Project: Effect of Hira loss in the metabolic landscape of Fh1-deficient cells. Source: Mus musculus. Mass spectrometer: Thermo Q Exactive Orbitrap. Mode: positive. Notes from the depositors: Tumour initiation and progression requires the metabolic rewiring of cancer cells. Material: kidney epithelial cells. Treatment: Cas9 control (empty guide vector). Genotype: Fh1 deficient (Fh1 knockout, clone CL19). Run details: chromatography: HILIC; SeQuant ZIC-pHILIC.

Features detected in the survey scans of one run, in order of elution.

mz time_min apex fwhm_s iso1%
158.100 6.11 1.9e5 6 -
113.107 6.13 1.7e6 15 -
88.076 6.13 1.7e6 6 -
498.280 6.13 1.4e6 18 -
151.087 6.13 2.3e5 19 -
194.048 6.13 2.0e5 7 -
328.202 6.13 2.0e5 7 -
279.159 6.15 5.5e5 189 -
332.185 6.15 4.3e5 91 -
355.186 6.15 3.7e5 20 -
366.051 6.15 2.1e5 15 -
156.138 6.17 3.7e5 50 -
117.077 6.19 2.0e5 9 -
210.170 6.19 2.0e5 43 -
205.108 6.21 2.0e5 9 -
141.113 6.23 4.6e5 118 -
372.065 6.29 2.6e5 21 -
202.180 6.29 2.0e5 9 -
160.133 6.31 7.5e5 16 -
147.076 6.33 2.7e5 44 -
249.123 6.33 1.9e5 22 -
74.097 6.35 1.1e6 7 -
98.984 6.35 4.2e5 28 -
374.062 6.35 2.7e5 28 -
136.062 6.35 2.5e5 41 -
126.103 6.37 3.0e5 54 -
685.202 6.37 2.8e5 70 -
90.091 6.39 2.2e6 38 -
79.021 6.39 2.1e6 16 -
405.199 6.39 4.8e5 41 -
74.060 6.39 4.6e5 148 -
101.060 6.39 2.5e5 54 -
315.158 6.41 2.0e6 37 -
88.076 6.41 1.8e6 28 -
244.128 6.41 7.3e5 26 -
248.124 6.41 2.3e5 29 -
326.159 6.41 1.9e5 15 -
146.081 6.43 1.8e6 21 -
99.055 6.43 3.3e5 51 -
344.034 6.45 4.0e5 168 -
